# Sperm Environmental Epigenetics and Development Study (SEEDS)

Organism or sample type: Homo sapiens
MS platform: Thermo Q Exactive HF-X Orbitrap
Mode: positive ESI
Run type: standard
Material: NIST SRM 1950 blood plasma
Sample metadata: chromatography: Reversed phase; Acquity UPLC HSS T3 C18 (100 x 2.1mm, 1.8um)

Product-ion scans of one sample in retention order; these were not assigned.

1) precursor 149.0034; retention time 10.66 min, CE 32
Product m/z | 77.8220 | 84.9596
Abundance | 7 | 100

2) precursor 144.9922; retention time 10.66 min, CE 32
Product m/z | 84.9597 | 88.0751 | 98.9865 | 99.0439 | 100.9573 | 102.9702 | 116.9991 | 117.0689 | 127.0378 | 135.0076 | 143.1168
Abundance | 100 | 3 | 9 | 9 | 4 | 9 | 6 | 2 | 3 | 2 | 3

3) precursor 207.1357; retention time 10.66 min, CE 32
Product m/z | 84.9596 | 99.0799 | 100.9911 | 128.9570 | 145.9641 | 146.9677 | 146.9960 | 160.9482 | 164.9782 | 165.0079 | 174.9917 | 178.9568 | 192.9700 | 207.1368
Abundance | 73 | 37 | 18 | 42 | 18 | 79 | 46 | 42 | 27 | 29 | 34 | 97 | 96 | 100

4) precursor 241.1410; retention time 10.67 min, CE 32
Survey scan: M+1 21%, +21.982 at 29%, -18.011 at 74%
Product m/z | 84.9597 | 99.0798 | 105.0333 | 182.9407 | 183.9119 | 201.9216 | 203.9392 | 209.1147 | 223.1288 | 227.0229 | 227.9373 | 229.0013 | 229.9164 | 241.1431
Abundance | 15 | 13 | 22 | 11 | 100 | 37 | 8 | 62 | 10 | 18 | 26 | 29 | 8 | 76

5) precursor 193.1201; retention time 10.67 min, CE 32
Product m/z | 72.9372 | 84.9597 | 90.9479 | 115.0071 | 116.9624 | 132.9580 | 133.0172 | 146.9671 | 160.9518 | 161.0121 | 164.9796 | 178.9638 | 179.0230 | 193.1234
Abundance | 24 | 100 | 14 | 15 | 28 | 45 | 31 | 22 | 21 | 96 | 12 | 19 | 38 | 18

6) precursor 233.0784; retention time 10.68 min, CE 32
Product m/z | 84.9599 | 99.0809 | 100.9914 | 155.0380 | 171.0062 | 173.0487 | 183.0338 | 187.0017 | 189.0181 | 191.0592 | 201.0457 | 205.0110 | 219.0222 | 233.0768
Abundance | 23 | 13 | 11 | 28 | 9 | 84 | 8 | 8 | 15 | 17 | 100 | 22 | 43 | 17

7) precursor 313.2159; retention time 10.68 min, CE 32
Product m/z | 91.0545 | 149.0234 | 159.1179 | 202.8758 | 253.1947 | 265.0210 | 281.0518 | 283.0304 | 295.2086 | 296.9500 | 297.0453 | 299.0617 | 300.0635 | 313.2171
Abundance | 37 | 22 | 5 | 5 | 5 | 5 | 22 | 14 | 15 | 5 | 9 | 100 | 9 | 28

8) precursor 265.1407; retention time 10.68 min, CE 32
Product m/z | 72.9378 | 84.9595 | 109.1012 | 146.9737 | 172.9751 | 190.8789 | 190.9852 | 202.9856 | 220.9960 | 227.9520 | 232.9988 | 237.9083 | 251.0076 | 265.1391
Abundance | 10 | 25 | 10 | 16 | 11 | 9 | 14 | 23 | 41 | 14 | 17 | 29 | 27 | 100

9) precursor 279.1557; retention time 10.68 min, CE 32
Product m/z | 80.9478 | 84.9600 | 149.0236 | 190.8736 | 208.8836 | 218.8684 | 226.8936 | 232.9268 | 233.0688 | 265.9379
Abundance | 20 | 36 | 100 | 9 | 27 | 11 | 10 | 35 | 14 | 10

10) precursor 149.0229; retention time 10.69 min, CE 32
Product m/z | 53.0132 | 84.9596 | 121.0279 | 149.0231
Abundance | 6 | 100 | 8 | 28

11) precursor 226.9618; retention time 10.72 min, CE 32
Product m/z | 84.9598 | 90.9770 | 102.9709 | 134.9592 | 159.0147 | 166.9637 | 182.9908 | 194.9356 | 195.0998 | 195.1372 | 209.1155 | 212.9455 | 212.9970 | 213.0441
Abundance | 100 | 24 | 7 | 15 | 10 | 7 | 14 | 13 | 77 | 10 | 51 | 87 | 13 | 6

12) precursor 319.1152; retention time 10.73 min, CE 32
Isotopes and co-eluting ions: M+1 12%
Product m/z | 84.9378 | 102.9485 | 201.8648 | 202.8739 | 203.8790 | 218.8683 | 219.8736 | 220.8840 | 234.9026 | 304.9416 | 319.1121
Abundance | 8 | 6 | 7 | 23 | 4 | 29 | 9 | 37 | 7 | 14 | 100

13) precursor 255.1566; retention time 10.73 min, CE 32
Product m/z | 80.9479 | 84.9597 | 139.0740 | 181.0856 | 196.9205 | 198.9293 | 211.0299 | 212.9431 | 223.0644 | 225.0446 | 226.9240 | 227.0242 | 240.9385 | 241.0360
Abundance | 22 | 97 | 42 | 14 | 40 | 15 | 17 | 18 | 29 | 35 | 15 | 37 | 100 | 58

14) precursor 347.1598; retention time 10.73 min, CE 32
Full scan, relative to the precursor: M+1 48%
Product m/z | 96.0438 | 115.0399 | 174.0909 | 188.9184 | 190.0860 | 206.9304 | 215.1194 | 216.1001 | 231.1127 | 233.1289 | 269.1297 | 329.1469 | 333.8511 | 347.1616
Abundance | 34 | 49 | 61 | 32 | 40 | 26 | 30 | 39 | 61 | 52 | 25 | 53 | 35 | 100

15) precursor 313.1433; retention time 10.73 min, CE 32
Product m/z | 91.0543 | 149.0239 | 197.0806 | 201.0799 | 202.8739 | 265.0215 | 266.9969 | 281.0517 | 283.0302 | 296.9568 | 297.0463 | 299.0615
Abundance | 29 | 17 | 3 | 3 | 4 | 6 | 6 | 27 | 16 | 5 | 6 | 100

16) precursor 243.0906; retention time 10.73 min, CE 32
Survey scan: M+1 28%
Product m/z | 84.9597 | 146.9263 | 183.9126 | 184.9127 | 196.9211 | 202.8772 | 202.9206 | 210.9374 | 211.0631 | 220.8844 | 228.9198 | 229.0009 | 229.0214 | 229.0748
Abundance | 10 | 5 | 9 | 23 | 18 | 10 | 6 | 10 | 24 | 18 | 10 | 6 | 8 | 100

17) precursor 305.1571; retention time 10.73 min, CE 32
Product m/z | 51.9405 | 67.9350 | 84.9600 | 201.8665 | 202.8736 | 203.8795 | 208.8847 | 218.8685 | 219.8734 | 220.8841 | 234.9007 | 242.9039 | 290.9652 | 305.1585
Abundance | 7 | 10 | 8 | 10 | 26 | 9 | 6 | 54 | 13 | 47 | 8 | 7 | 8 | 100

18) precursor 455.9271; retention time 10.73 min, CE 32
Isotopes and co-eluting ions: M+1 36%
Product m/z | 58.8975 | 203.8806 | 405.1045
Abundance | 71 | 100 | 81

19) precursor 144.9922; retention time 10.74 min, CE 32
Product m/z | 71.0495 | 84.9598 | 86.9428 | 88.0757 | 98.9868 | 99.0439 | 100.9586 | 102.9700 | 116.9979 | 117.0401 | 127.0396 | 143.1191
Abundance | 2 | 100 | 2 | 3 | 8 | 7 | 4 | 8 | 5 | 3 | 3 | 4

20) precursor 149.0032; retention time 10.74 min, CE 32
Product m/z | 84.9598 | 104.6005 | 121.0276 | 146.3018
Abundance | 100 | 7 | 10 | 7

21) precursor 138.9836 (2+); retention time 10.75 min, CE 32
Product m/z | 65.8494 | 72.6731 | 114.9224 | 125.0392 | 134.7104 | 278.3730
Abundance | 61 | 66 | 63 | 100 | 62 | 61

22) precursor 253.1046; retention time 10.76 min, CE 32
Product m/z | 56.9650 | 70.0654 | 84.9597 | 98.9849 | 123.0434 | 138.1287 | 175.0048 | 207.0338 | 208.9756 | 224.9298 | 225.0431 | 238.8717 | 238.9449 | 243.0556
Abundance | 10 | 19 | 83 | 12 | 11 | 20 | 15 | 28 | 14 | 17 | 100 | 13 | 38 | 18

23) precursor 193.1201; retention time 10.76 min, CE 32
Product m/z | 72.9372 | 84.9598 | 90.9478 | 115.0066 | 116.9622 | 132.9574 | 133.0171 | 146.9676 | 160.9526 | 161.0121 | 164.9789 | 178.9641 | 179.0231 | 193.1236
Abundance | 22 | 100 | 13 | 12 | 21 | 40 | 31 | 20 | 18 | 96 | 12 | 16 | 37 | 16

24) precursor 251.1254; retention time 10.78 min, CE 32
Product m/z | 80.9479 | 84.9598 | 98.9837 | 99.0795 | 161.0094 | 173.0105 | 188.9701 | 189.0040 | 204.9651 | 206.9796 | 218.9791 | 236.9908
Abundance | 15 | 15 | 18 | 9 | 21 | 36 | 66 | 12 | 10 | 100 | 46 | 73

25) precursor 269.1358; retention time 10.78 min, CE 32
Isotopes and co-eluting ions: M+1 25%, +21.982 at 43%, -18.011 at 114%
Product m/z | 56.9650 | 80.9475 | 84.9596 | 133.0641 | 139.0737 | 173.0488 | 222.9001 | 237.0776 | 240.9087 | 241.9525 | 255.0339 | 269.1344
Abundance | 13 | 17 | 48 | 98 | 18 | 17 | 26 | 17 | 20 | 12 | 20 | 100

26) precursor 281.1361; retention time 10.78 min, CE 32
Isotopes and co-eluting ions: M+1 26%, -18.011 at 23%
Product m/z | 84.9602 | 142.1879 | 208.8844 | 225.0408 | 226.8911 | 248.9661 | 249.1467 | 253.8850 | 266.9264 | 266.9934 | 267.0726 | 267.1718 | 281.1341
Abundance | 32 | 18 | 29 | 19 | 20 | 31 | 33 | 27 | 33 | 21 | 21 | 19 | 100

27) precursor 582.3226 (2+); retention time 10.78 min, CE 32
Product m/z | 582.3233 | 708.0137 | 847.8735 | 1141.6211
Abundance | 100 | 5 | 5 | 9

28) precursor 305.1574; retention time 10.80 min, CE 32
Product m/z | 51.9408 | 67.9354 | 201.8683 | 202.8734 | 203.8804 | 216.8896 | 218.8692 | 219.8746 | 220.8838 | 221.8868 | 234.9007 | 242.9064 | 290.9630 | 305.1571
Abundance | 6 | 10 | 10 | 26 | 9 | 6 | 49 | 17 | 49 | 6 | 8 | 6 | 6 | 100

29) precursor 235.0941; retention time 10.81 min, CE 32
Product m/z | 84.9597 | 143.0022 | 145.0183 | 163.0279 | 174.9006 | 188.9688 | 189.0431 | 202.8936 | 202.9860 | 203.0583 | 207.0549 | 217.0870 | 220.9877 | 235.0904
Abundance | 78 | 24 | 24 | 33 | 26 | 38 | 67 | 29 | 36 | 27 | 98 | 27 | 26 | 100

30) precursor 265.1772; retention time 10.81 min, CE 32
Product m/z | 84.9601 | 146.9728 | 176.9021 | 194.9124 | 202.9865 | 207.1364 | 215.2229 | 219.8993 | 220.9949 | 232.9966 | 237.8546 | 237.9126 | 251.0080 | 251.9223
Abundance | 56 | 20 | 35 | 21 | 70 | 89 | 21 | 26 | 100 | 37 | 21 | 56 | 57 | 22

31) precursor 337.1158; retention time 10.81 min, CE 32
Product m/z | 174.9017 | 190.8739 | 202.8718 | 208.8835 | 218.8671 | 219.8722 | 220.8839 | 236.8754 | 248.8817 | 258.8647 | 259.8594 | 304.9356 | 308.9011 | 322.9197
Abundance | 15 | 26 | 43 | 55 | 100 | 17 | 70 | 16 | 19 | 39 | 18 | 18 | 28 | 43

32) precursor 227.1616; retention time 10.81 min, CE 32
Product m/z | 84.9598 | 90.9770 | 134.9598 | 168.9249 | 182.9911 | 183.9126 | 185.9280 | 186.9361 | 195.1001 | 195.1376 | 203.9386 | 209.1146 | 212.9450 | 213.9599
Abundance | 100 | 23 | 18 | 67 | 16 | 12 | 49 | 34 | 85 | 29 | 75 | 49 | 67 | 17

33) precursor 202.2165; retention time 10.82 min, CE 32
Product m/z | 56.9651 | 84.9595 | 100.9903 | 108.9583 | 109.9591 | 155.9671 | 156.0416 | 156.9612 | 160.0144 | 173.0480 | 174.0518 | 184.2046 | 192.0616 | 202.2163
Abundance | 11 | 29 | 7 | 8 | 7 | 9 | 15 | 7 | 8 | 10 | 58 | 7 | 17 | 100

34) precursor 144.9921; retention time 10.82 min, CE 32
Product m/z | 56.9648 | 71.9523 | 84.9598 | 86.9420 | 88.0752 | 98.9867 | 99.0438 | 100.9578 | 102.9704 | 116.9987 | 117.0387 | 117.0689 | 127.0386 | 143.1174
Abundance | 2 | 2 | 100 | 2 | 3 | 9 | 9 | 4 | 9 | 5 | 2 | 2 | 3 | 3

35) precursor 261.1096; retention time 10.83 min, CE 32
Product m/z | 84.9601 | 133.0177 | 135.0134 | 153.0245 | 168.9245 | 169.9279 | 173.0487 | 186.9326 | 201.0461 | 203.9398 | 204.9386 | 220.8837 | 232.9701 | 247.0484
Abundance | 88 | 48 | 100 | 65 | 43 | 49 | 41 | 61 | 67 | 39 | 44 | 48 | 35 | 62

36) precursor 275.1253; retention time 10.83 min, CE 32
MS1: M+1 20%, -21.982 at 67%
Product m/z | 84.9593 | 139.0728 | 190.8972 | 205.8856 | 206.8905 | 208.9046 | 215.0602 | 220.8825 | 228.9154 | 229.0733 | 230.8908 | 243.0958 | 246.8547 | 260.9022
Abundance | 100 | 26 | 47 | 23 | 49 | 25 | 36 | 39 | 27 | 45 | 29 | 26 | 41 | 73

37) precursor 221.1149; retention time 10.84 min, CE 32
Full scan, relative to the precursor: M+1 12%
Product m/z | 84.9603 | 90.9764 | 99.0800 | 118.9798 | 134.9749 | 144.9947 | 160.9868 | 161.0121 | 161.1319 | 163.0068 | 175.0054 | 179.0257 | 207.0135 | 221.1148
Abundance | 19 | 9 | 4 | 5 | 5 | 9 | 6 | 11 | 4 | 27 | 17 | 4 | 10 | 100

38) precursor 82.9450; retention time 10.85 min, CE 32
Product m/z | 55.0545 | 56.0497
Abundance | 100 | 25

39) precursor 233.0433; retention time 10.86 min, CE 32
Product m/z | 56.9653 | 84.9599 | 99.0804 | 100.9913 | 155.0381 | 171.0073 | 173.0486 | 183.0347 | 186.9999 | 189.0169 | 191.0593 | 201.0451 | 205.0108 | 219.0205
Abundance | 5 | 22 | 8 | 9 | 28 | 6 | 81 | 7 | 7 | 12 | 15 | 100 | 19 | 36

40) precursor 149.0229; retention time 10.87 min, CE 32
Product m/z | 79.8275 | 84.9599 | 147.5128 | 149.0237
Abundance | 8 | 100 | 8 | 36

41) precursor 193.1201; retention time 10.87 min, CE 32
Product m/z | 56.9651 | 72.9373 | 84.9598 | 90.9477 | 115.0064 | 116.9623 | 132.9574 | 133.0173 | 146.9678 | 160.9529 | 161.0120 | 164.9795 | 178.9638 | 179.0226
Abundance | 11 | 24 | 100 | 16 | 13 | 20 | 37 | 32 | 19 | 19 | 93 | 13 | 16 | 38

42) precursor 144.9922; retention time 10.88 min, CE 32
Product m/z | 71.0494 | 84.9598 | 88.0753 | 98.9870 | 99.0443 | 100.9578 | 102.9702 | 116.9990 | 117.0698 | 127.0386 | 143.1182
Abundance | 3 | 100 | 3 | 9 | 10 | 4 | 8 | 5 | 3 | 3 | 3

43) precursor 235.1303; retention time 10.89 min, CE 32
Product m/z | 84.9602 | 140.8952 | 145.0202 | 158.9046 | 163.0293 | 179.1068 | 188.9701 | 189.0442 | 202.9826 | 206.9255 | 207.0556 | 220.9061 | 220.9849 | 235.1310
Abundance | 25 | 8 | 9 | 9 | 13 | 10 | 14 | 21 | 10 | 13 | 28 | 18 | 9 | 100

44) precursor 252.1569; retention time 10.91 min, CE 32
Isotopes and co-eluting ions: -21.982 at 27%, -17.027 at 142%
Product m/z | 84.9595 | 189.9696 | 195.9098 | 238.8720 | 238.9460
Abundance | 100 | 20 | 16 | 36 | 24

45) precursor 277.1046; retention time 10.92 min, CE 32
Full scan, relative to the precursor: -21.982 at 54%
Product m/z | 72.9373 | 84.9597 | 90.9479 | 190.8737 | 191.8809 | 206.8692 | 207.8753 | 208.8845 | 218.8676 | 235.1694 | 236.8794 | 244.9224 | 262.9261 | 262.9847
Abundance | 54 | 51 | 18 | 40 | 18 | 25 | 24 | 100 | 32 | 60 | 34 | 18 | 55 | 27

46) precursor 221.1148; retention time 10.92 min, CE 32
Product m/z | 84.9598 | 90.9767 | 118.9806 | 144.9959 | 158.9960 | 160.9880 | 161.0128 | 163.0066 | 175.0052 | 179.0243 | 206.1262 | 206.9298 | 207.0119 | 221.1150
Abundance | 60 | 30 | 15 | 19 | 13 | 27 | 38 | 80 | 56 | 17 | 30 | 18 | 45 | 100

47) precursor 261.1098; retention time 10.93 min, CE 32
Product m/z | 84.9590 | 135.0116 | 153.0213 | 169.9232 | 186.9248 | 201.0413 | 203.9363 | 204.9382 | 214.9577 | 218.8645 | 220.8790 | 232.9675 | 247.0477 | 261.1131
Abundance | 3 | 4 | 3 | 2 | 2 | 3 | 1 | 3 | 4 | 1 | 2 | 2 | 2 | 100

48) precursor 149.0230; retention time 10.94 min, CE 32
Product m/z | 74.0998 | 77.7979 | 84.9597 | 149.0238
Abundance | 7 | 6 | 100 | 32

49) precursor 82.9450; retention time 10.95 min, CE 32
Product m/z | 55.0546 | 56.0498 | 82.9448
Abundance | 100 | 17 | 8

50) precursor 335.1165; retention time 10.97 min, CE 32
Product m/z | 61.0682 | 99.8629 | 151.0735 | 153.0216 | 165.0197 | 171.0338 | 183.0325 | 189.0423 | 197.0806 | 201.0419 | 237.1109 | 303.0897 | 321.1015 | 335.1178
Abundance | 2 | 2 | 2 | 8 | 3 | 22 | 5 | 13 | 20 | 4 | 2 | 21 | 66 | 100

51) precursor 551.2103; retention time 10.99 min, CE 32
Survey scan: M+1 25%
Product m/z | 193.1422 | 296.9127 | 375.1777 | 375.2850 | 442.2034
Abundance | 2 | 2 | 100 | 5 | 3

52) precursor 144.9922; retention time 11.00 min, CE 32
Product m/z | 56.9647 | 71.9516 | 84.9598 | 86.9425 | 88.0754 | 98.9866 | 99.0440 | 100.9581 | 102.9701 | 116.9981 | 127.0389 | 143.1178
Abundance | 2 | 2 | 100 | 2 | 3 | 8 | 8 | 4 | 9 | 5 | 2 | 3

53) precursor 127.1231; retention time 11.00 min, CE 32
Product m/z | 80.9928 | 82.0655 | 84.0808 | 92.9918 | 94.8988 | 95.0085 | 96.0077 | 99.0033 | 100.0759 | 109.0251 | 111.0225 | 113.0190 | 125.0380 | 127.1219
Abundance | 6 | 5 | 4 | 2 | 3 | 17 | 2 | 14 | 5 | 2 | 3 | 100 | 2 | 3

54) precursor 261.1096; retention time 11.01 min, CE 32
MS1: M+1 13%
Product m/z | 65.2725 | 65.2804 | 135.0128 | 261.1093
Abundance | 1 | 1 | 1 | 100

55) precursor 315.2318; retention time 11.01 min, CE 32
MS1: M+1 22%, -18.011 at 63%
Product m/z | 80.9485 | 84.9598 | 133.1007 | 135.1176 | 145.1023 | 161.1338 | 179.1077 | 206.9311 | 228.2720 | 279.2152 | 283.0520 | 297.2211 | 301.0612 | 315.2360
Abundance | 24 | 41 | 19 | 42 | 23 | 26 | 18 | 21 | 20 | 28 | 33 | 54 | 100 | 62

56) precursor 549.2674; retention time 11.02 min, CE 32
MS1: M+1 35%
Product m/z | 72.9304 | 80.9478 | 139.1503 | 149.0766 | 163.0006 | 199.0220 | 202.9591 | 217.0314 | 373.2324 | 549.2660
Abundance | 7 | 10 | 9 | 9 | 17 | 22 | 9 | 26 | 66 | 100

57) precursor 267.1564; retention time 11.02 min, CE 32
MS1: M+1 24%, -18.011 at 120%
Product m/z | 70.0278 | 72.9914 | 80.0626 | 84.9599 | 236.1622
Abundance | 10 | 11 | 10 | 13 | 100

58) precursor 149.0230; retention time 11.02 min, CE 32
Product m/z | 79.9270 | 84.9599 | 87.2517 | 96.7977 | 149.0240
Abundance | 8 | 100 | 7 | 9 | 38

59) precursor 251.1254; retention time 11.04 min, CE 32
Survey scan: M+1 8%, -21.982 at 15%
Product m/z | 58.0128 | 84.9589 | 98.9835 | 161.0103 | 173.0100 | 188.9698 | 206.9795 | 218.9782 | 219.0172 | 220.9961 | 236.9918 | 251.1228
Abundance | 2 | 5 | 5 | 7 | 10 | 15 | 27 | 12 | 3 | 4 | 17 | 100

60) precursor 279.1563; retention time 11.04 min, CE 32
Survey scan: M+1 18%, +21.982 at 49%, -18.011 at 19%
Product m/z | 72.9373 | 80.9478 | 84.9596 | 123.0418 | 149.0235 | 163.0735 | 203.1051 | 208.8832 | 214.9165 | 221.1154 | 232.9265 | 233.0722 | 261.1482 | 279.1574
Abundance | 2 | 5 | 10 | 5 | 15 | 5 | 5 | 3 | 2 | 16 | 5 | 4 | 5 | 100

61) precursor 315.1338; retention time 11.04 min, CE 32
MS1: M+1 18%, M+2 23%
Product m/z | 96.0438 | 136.0753 | 138.0544 | 150.0903 | 174.0908 | 216.1009 | 231.1100 | 243.1123 | 269.1267 | 273.1227 | 287.1353 | 297.1202 | 301.0575 | 315.1316
Abundance | 2 | 5 | 3 | 4 | 4 | 3 | 4 | 5 | 4 | 3 | 4 | 4 | 5 | 100

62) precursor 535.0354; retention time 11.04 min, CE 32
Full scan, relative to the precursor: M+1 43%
Product m/z | 95.0027 | 142.0681 | 144.0854 | 183.9520 | 188.0744 | 278.9885 | 293.9568 | 301.9812 | 302.9884 | 347.9645 | 348.9790 | 535.0348
Abundance | 6 | 10 | 10 | 16 | 76 | 9 | 16 | 28 | 100 | 22 | 48 | 53

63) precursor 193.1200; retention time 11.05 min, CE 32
Product m/z | 72.9372 | 84.9597 | 90.9480 | 115.0063 | 116.9626 | 132.9576 | 133.0173 | 146.9677 | 160.9531 | 161.0122 | 164.9795 | 178.9649 | 179.0228 | 193.1238
Abundance | 20 | 100 | 13 | 13 | 20 | 39 | 33 | 20 | 17 | 97 | 12 | 18 | 37 | 12

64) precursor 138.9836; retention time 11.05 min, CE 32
Product m/z | 52.4142 | 81.4450 | 125.0402
Abundance | 63 | 74 | 100

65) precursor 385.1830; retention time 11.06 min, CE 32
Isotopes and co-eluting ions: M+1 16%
Product m/z | 58.0089 | 79.9690 | 121.0627 | 123.0425 | 137.0571 | 179.1065 | 255.1192 | 266.9847
Abundance | 21 | 19 | 28 | 73 | 44 | 25 | 100 | 21

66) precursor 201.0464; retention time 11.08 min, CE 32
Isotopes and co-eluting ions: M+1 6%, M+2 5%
Product m/z | 56.9651 | 84.9598 | 99.0805 | 100.9911 | 106.9437 | 108.9594 | 136.9542 | 154.9648 | 155.0380 | 159.0137 | 166.0778 | 173.0487 | 191.0590 | 201.0436
Abundance | 10 | 26 | 9 | 14 | 10 | 17 | 9 | 19 | 22 | 10 | 10 | 100 | 23 | 41

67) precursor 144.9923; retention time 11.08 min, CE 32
Product m/z | 71.0497 | 84.9597 | 88.0755 | 98.9867 | 99.0439 | 100.9588 | 102.9701 | 116.9978 | 117.0711 | 143.1188
Abundance | 3 | 100 | 2 | 9 | 9 | 4 | 9 | 4 | 2 | 3

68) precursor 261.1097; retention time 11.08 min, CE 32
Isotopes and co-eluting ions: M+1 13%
Product m/z | 84.9590 | 135.0115 | 153.0231 | 169.9220 | 173.0487 | 186.9269 | 201.0429 | 204.9371 | 220.8778 | 247.0482 | 261.1090
Abundance | 1 | 1 | 1 | 1 | 1 | 1 | 1 | 1 | 1 | 1 | 100

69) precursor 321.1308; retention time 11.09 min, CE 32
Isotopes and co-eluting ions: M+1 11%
Product m/z | 113.9551 | 206.8863 | 220.8717 | 222.8831 | 224.8252 | 277.1450 | 321.1283
Abundance | 1 | 2 | 1 | 2 | 1 | 2 | 100

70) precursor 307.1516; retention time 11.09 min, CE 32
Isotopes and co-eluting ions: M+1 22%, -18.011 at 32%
Product m/z | 80.9476 | 84.9593 | 90.0361 | 202.8761 | 220.8791 | 222.8825 | 260.9066 | 278.8438 | 307.1484
Abundance | 9 | 8 | 7 | 11 | 12 | 9 | 9 | 8 | 100

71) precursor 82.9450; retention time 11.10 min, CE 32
Product m/z | 55.0545 | 56.0499 | 82.9447
Abundance | 100 | 23 | 9

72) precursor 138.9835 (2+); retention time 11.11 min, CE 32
Product m/z | 51.2894 | 65.3717 | 66.0794 | 80.8141 | 253.0442
Abundance | 78 | 94 | 80 | 98 | 100

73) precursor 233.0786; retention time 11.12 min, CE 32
Product m/z | 84.9598 | 99.0807 | 100.9909 | 155.0383 | 171.0069 | 173.0486 | 183.0335 | 186.9997 | 189.0164 | 191.0590 | 201.0453 | 205.0112 | 219.0285 | 219.0635
Abundance | 19 | 10 | 10 | 27 | 6 | 75 | 6 | 7 | 12 | 15 | 100 | 18 | 34 | 6

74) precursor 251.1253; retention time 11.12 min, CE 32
Product m/z | 73.0657 | 80.9487 | 84.9603 | 98.9843 | 99.0804 | 161.0105 | 173.0111 | 188.9704 | 206.9808 | 218.9802 | 219.0196 | 219.0575 | 220.9971 | 236.9913
Abundance | 11 | 11 | 24 | 22 | 12 | 33 | 50 | 65 | 100 | 49 | 19 | 15 | 14 | 68

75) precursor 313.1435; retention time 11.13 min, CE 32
Product m/z | 84.9587 | 91.0544 | 149.0232 | 202.8711 | 220.8841 | 258.0009 | 265.0179 | 281.0523 | 281.1117 | 283.0297 | 295.2053 | 296.9531 | 297.0421 | 299.0614
Abundance | 4 | 41 | 17 | 6 | 7 | 5 | 7 | 23 | 4 | 14 | 7 | 5 | 4 | 100

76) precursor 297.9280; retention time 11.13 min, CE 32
Product m/z | 57.9352 | 84.9598 | 203.8629 | 253.8660 | 265.0177 | 266.0204 | 266.9964 | 267.9996 | 271.8753 | 281.0535 | 282.0522 | 283.0301 | 283.9152 | 284.0282
Abundance | 15 | 23 | 12 | 100 | 11 | 17 | 18 | 12 | 21 | 20 | 27 | 31 | 20 | 55

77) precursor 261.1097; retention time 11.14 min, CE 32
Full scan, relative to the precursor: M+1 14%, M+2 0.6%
Product m/z | 84.9595 | 135.0128 | 165.9924 | 261.1091
Abundance | 1 | 1 | 1 | 100

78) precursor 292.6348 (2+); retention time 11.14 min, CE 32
Product m/z | 202.8745 | 218.8669 | 219.8729 | 220.8835 | 227.1197 | 239.1208 | 261.8896 | 264.8235 | 277.9230 | 285.1237 | 285.6211 | 286.1310 | 292.6363 | 299.1397
Abundance | 23 | 20 | 23 | 43 | 22 | 17 | 30 | 18 | 27 | 100 | 24 | 27 | 58 | 49

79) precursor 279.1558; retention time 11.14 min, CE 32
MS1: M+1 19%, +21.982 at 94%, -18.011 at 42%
Product m/z | 80.9479 | 84.9598 | 149.0239 | 190.8738 | 208.8843 | 214.9197 | 221.1154 | 232.9280 | 233.0702 | 236.8801 | 251.0782 | 264.8728 | 265.9401 | 279.1578
Abundance | 7 | 16 | 38 | 4 | 11 | 7 | 5 | 12 | 8 | 5 | 6 | 5 | 5 | 100

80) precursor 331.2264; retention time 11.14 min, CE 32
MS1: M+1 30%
Product m/z | 84.9589 | 98.9825 | 147.1146 | 253.1965 | 271.1208 | 271.2018 | 296.9550 | 299.1175 | 313.2125
Abundance | 33 | 50 | 42 | 39 | 100 | 82 | 48 | 55 | 64

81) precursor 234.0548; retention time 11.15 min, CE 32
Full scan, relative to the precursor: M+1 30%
Product m/z | 55.9348 | 60.0712 | 71.9291 | 72.9373 | 84.9595 | 90.9482 | 116.9633 | 132.9589 | 145.0495 | 156.0412 | 173.0476 | 174.0531 | 202.0490 | 220.0305
Abundance | 28 | 16 | 16 | 44 | 49 | 28 | 15 | 19 | 95 | 22 | 24 | 73 | 100 | 33

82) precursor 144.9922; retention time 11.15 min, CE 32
Product m/z | 56.9650 | 84.9598 | 86.9419 | 88.0751 | 98.9868 | 99.0440 | 100.9581 | 102.9703 | 116.9977 | 127.0390 | 143.1182
Abundance | 3 | 100 | 3 | 4 | 9 | 8 | 4 | 9 | 5 | 2 | 2

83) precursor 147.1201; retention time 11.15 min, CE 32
Product m/z | 56.9423 | 72.9370 | 84.9595 | 86.9543 | 90.9479 | 91.0543 | 99.0918 | 102.9481 | 104.9633 | 105.0724 | 115.0495 | 116.9641 | 119.0868 | 132.9582
Abundance | 30 | 64 | 39 | 42 | 38 | 57 | 36 | 40 | 43 | 80 | 27 | 52 | 32 | 100

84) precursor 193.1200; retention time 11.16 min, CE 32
Product m/z | 72.9371 | 84.9597 | 90.9479 | 115.0068 | 116.9625 | 132.9577 | 133.0171 | 146.9680 | 150.9689 | 160.9528 | 161.0122 | 164.9796 | 178.9650 | 179.0229
Abundance | 22 | 100 | 14 | 14 | 22 | 38 | 33 | 21 | 10 | 19 | 95 | 16 | 17 | 42

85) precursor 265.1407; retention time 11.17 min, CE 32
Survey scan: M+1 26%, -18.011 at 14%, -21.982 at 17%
Product m/z | 84.9599 | 90.0421 | 176.9019 | 190.9846 | 202.9852 | 219.9011 | 220.9946 | 227.9536 | 232.9947 | 237.9097 | 250.9032 | 251.0092 | 265.1383
Abundance | 14 | 4 | 5 | 6 | 15 | 5 | 23 | 6 | 10 | 17 | 6 | 10 | 100

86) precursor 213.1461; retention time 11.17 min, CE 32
Product m/z | 84.9594 | 88.0758 | 134.9765 | 146.9693 | 159.0150 | 160.9822 | 168.9253 | 168.9763 | 180.9814 | 183.9125 | 198.9878 | 201.9239 | 203.9390 | 213.1478
Abundance | 6 | 14 | 5 | 4 | 4 | 5 | 5 | 10 | 5 | 22 | 23 | 7 | 4 | 100

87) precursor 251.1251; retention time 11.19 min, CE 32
Product m/z | 84.9602 | 98.9845 | 158.9957 | 161.0117 | 167.0845 | 173.0114 | 174.9534 | 174.9927 | 187.0270 | 188.9698 | 205.0752 | 206.9803 | 218.9805 | 236.9901
Abundance | 20 | 20 | 31 | 28 | 17 | 40 | 17 | 18 | 49 | 52 | 18 | 100 | 34 | 74

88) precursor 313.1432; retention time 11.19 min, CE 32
Product m/z | 91.0543 | 149.0229 | 202.8749 | 265.0210 | 281.0501 | 283.0305 | 296.9567 | 297.0436 | 299.0615 | 300.0626
Abundance | 29 | 20 | 5 | 4 | 22 | 12 | 8 | 7 | 100 | 5

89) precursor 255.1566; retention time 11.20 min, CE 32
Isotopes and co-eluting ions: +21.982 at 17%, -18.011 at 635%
Product m/z | 80.9478 | 84.9597 | 127.0367 | 139.0737 | 196.9202 | 211.0274 | 212.9418 | 214.9277 | 225.0451 | 227.0229 | 240.9388 | 241.0389 | 241.9504 | 255.1597
Abundance | 9 | 25 | 62 | 14 | 11 | 7 | 6 | 6 | 8 | 11 | 21 | 15 | 8 | 100

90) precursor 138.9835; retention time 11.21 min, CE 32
Product m/z | 53.9182 | 95.0861 | 99.9612
Abundance | 88 | 100 | 91

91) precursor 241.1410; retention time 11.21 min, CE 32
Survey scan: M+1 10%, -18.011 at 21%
Product m/z | 84.9599 | 99.0804 | 105.0330 | 183.9122 | 201.9223 | 203.9368 | 208.9873 | 209.1153 | 226.9549 | 227.0254 | 227.9388 | 229.0004 | 229.9167 | 241.1414
Abundance | 8 | 4 | 11 | 40 | 14 | 5 | 5 | 100 | 4 | 8 | 10 | 12 | 5 | 91
